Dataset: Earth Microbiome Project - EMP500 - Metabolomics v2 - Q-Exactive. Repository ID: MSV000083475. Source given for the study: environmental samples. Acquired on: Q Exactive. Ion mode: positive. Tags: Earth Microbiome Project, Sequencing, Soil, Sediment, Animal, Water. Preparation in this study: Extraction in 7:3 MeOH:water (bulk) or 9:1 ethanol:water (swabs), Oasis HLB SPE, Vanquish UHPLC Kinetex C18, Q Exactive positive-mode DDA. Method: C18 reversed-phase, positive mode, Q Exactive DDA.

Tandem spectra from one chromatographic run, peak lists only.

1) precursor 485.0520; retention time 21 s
short at m/z 202.947,232.958,238.968,245.051,274.966,280.978,292.979.
medium at m/z 185.042,250.969,262.968,304.978,322.990.
tall at m/z 203.052,220.958,365.105.

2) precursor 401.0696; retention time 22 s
short at m/z 57.065,57.917,83.969,85.029,107.969,119.019,167.018,197.029,203.040,215.040,227.040,257.028,257.051,263.061,305.072.
medium at m/z 143.019,155.019,161.030,173.029,185.030,239.016,275.061,302.867.
tall at m/z 245.051.

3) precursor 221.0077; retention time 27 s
short at m/z 161.970,175.087,202.997,221.009.
medium at m/z 82.014,118.035.
tall at m/z 100.024,179.981,197.992.

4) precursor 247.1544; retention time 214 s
short at m/z 55.018,222.759.
medium at m/z 113.060.
tall at m/z 124.087.

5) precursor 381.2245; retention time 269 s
short at m/z 57.034,67.055,69.070,79.055,81.070,91.054,93.070,95.086,105.070,119.086,121.065,121.101,123.081,125.060,133.101,145.101,147.081,157.102,159.115,165.090,205.975,221.052,289.182,303.672.
medium at m/z 95.049,97.065,173.095.
tall at m/z 381.225.

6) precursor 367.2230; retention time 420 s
short at m/z 62.982,233.936,267.006.
medium at m/z 349.211.
tall at m/z 367.222.

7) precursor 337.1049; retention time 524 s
short at m/z 85.061,272.038.
medium at m/z 200.951.
tall at m/z 64.978,337.105.

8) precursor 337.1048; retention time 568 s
short at m/z 60.038,237.997.
medium at m/z 64.978,200.953.
tall at m/z 337.105.

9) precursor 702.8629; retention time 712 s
short at m/z 52.072,110.127,126.953,144.156,170.988,354.304,615.589.
medium at m/z 362.926.
tall at m/z 90.977,158.964,226.951.

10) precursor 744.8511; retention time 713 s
short at m/z 90.977,154.080,178.796,226.950,263.106,272.830,404.916.
medium at m/z 336.927.
tall at m/z 64.978,200.952.

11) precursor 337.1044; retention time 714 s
medium at m/z 200.952,337.105.
tall at m/z 64.978.

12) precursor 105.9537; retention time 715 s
short at m/z 60.987.
medium at m/z 78.997,99.003.
tall at m/z 64.928,97.008.

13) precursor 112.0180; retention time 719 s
short at m/z 79.997,88.004.
medium at m/z 106.963.
tall at m/z 70.942,88.952,89.002,98.007.

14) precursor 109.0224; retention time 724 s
short at m/z 51.941,68.943,72.937,85.946,88.952,90.948,95.012,103.956.
medium at m/z 77.001.
tall at m/z 67.935,86.007.

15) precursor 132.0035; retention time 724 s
short at m/z 73.029,98.007,100.024,103.956,108.914,115.964,117.959.
medium at m/z 89.002,90.903,97.010,99.003,108.958,121.966.
tall at m/z 62.929,72.937,88.004,90.948,113.964,122.019.

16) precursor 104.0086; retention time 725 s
short at m/z 58.066,60.987,99.003.
medium at m/z 78.997.
tall at m/z 62.929,97.008.

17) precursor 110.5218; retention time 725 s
short at m/z 72.937,90.948,96.009,97.010,108.958.
medium at m/z 77.999,88.004.
tall at m/z 87.004.
